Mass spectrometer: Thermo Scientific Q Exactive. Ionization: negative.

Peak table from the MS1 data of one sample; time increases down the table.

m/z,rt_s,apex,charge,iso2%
136.863,75,4.6e4,-,-
134.047,76,4.8e5,1,5
143.071,76,1.5e5,1,-
167.836,76,1.5e5,-,-
111.020,76,1.5e5,1,-
105.038,76,1.3e5,-,-
157.087,76,1.3e5,1,-
171.102,76,1.2e5,-,-
92.034,76,9.3e4,-,-
109.041,76,9.0e4,-,-
94.030,76,6.9e4,-,-
164.072,76,5.2e4,-,-
88.004,76,4.9e4,-,-
185.118,76,4.5e4,-,-
74.024,76,4.5e4,-,-
146.025,77,2.5e5,-,-
135.045,77,1.8e5,1,-
169.834,77,1.2e5,-,-
150.002,77,8.3e4,-,-
114.020,77,6.7e4,-,-
227.087,77,6.7e4,-,-
74.024,77,5.7e4,-,-
171.832,77,4.6e4,-,-
90.019,77,4.3e4,-,-
72.009,77,5.8e4,-,-
108.022,77,4.6e4,-,-
171.020,78,5.2e4,-,-
156.991,80,4.9e4,-,-
100.004,81,5.3e4,-,-
77.015,81,6.0e4,-,-
208.934,82,3.9e5,-,-
137.986,88,7.5e4,-,-
209.934,90,4.4e4,-,-
235.953,91,3.8e5,-,-
210.931,91,1.6e5,-,-
236.953,92,4.8e4,-,-
232.925,97,4.5e4,-,-
136.015,99,7.3e4,-,-
250.981,101,7.8e4,-,-
278.000,102,7.1e4,-,-
136.026,102,5.2e4,-,-
286.912,104,5.0e4,-,-
313.931,105,5.0e4,-,-
196.994,113,1.6e5,-,-
298.943,117,3.0e5,1,-
489.277,117,1.2e5,1,-
310.177,117,1.1e5,-,-
98.949,117,2.0e5,-,-
105.960,117,1.4e5,-,-
467.144,118,9.3e4,1,-
453.129,118,1.9e5,1,12
483.139,118,1.0e5,-,-
100.946,118,7.0e4,-,-
239.997,118,5.6e4,-,-
353.176,120,6.5e4,1,-
98.956,120,5.2e4,-,-
439.113,120,3.2e5,1,-
321.210,120,2.1e5,1,-
473.282,120,1.8e5,1,-
307.195,120,1.8e5,1,-
266.148,120,9.7e4,-,-
358.210,120,7.3e4,-,-
481.160,120,7.1e4,-,-
323.190,121,6.7e4,-,-
531.302,121,4.7e4,-,-
96.958,121,4.5e4,-,-
96.960,121,1.2e5,-,-
465.304,121,9.7e4,1,-
545.318,121,4.6e4,1,-
263.132,122,4.7e5,1,-
277.148,122,3.2e5,1,-
357.207,122,3.1e5,-,-
200.986,122,1.1e5,-,-
547.282,122,8.9e4,1,-
237.116,122,7.7e4,-,-
218.979,122,7.3e4,-,-
215.997,122,6.9e4,-,-
249.116,122,5.8e4,-,-
559.331,122,5.4e4,1,-
280.163,122,4.8e4,-,-
365.236,122,4.4e4,-,-
425.258,123,4.7e5,1,4
250.145,123,2.9e5,1,-
469.284,123,2.4e5,1,-
172.991,123,2.3e5,-,-
279.312,123,6.6e4,-,-
527.165,123,5.3e4,-,-
176.909,123,4.8e4,-,-
187.007,123,4.7e4,-,-
281.143,123,4.6e4,-,-
313.164,123,4.7e4,-,-
297.153,124,3.8e5,1,4
148.906,124,1.1e5,-,-
158.987,124,5.6e4,-,-
328.065,124,5.2e4,-,-
315.137,124,3.2e5,1,-
146.908,124,2.5e5,-,-
513.310,125,1.2e5,1,-
96.960,125,8.9e4,-,-
267.154,125,5.5e4,-,-
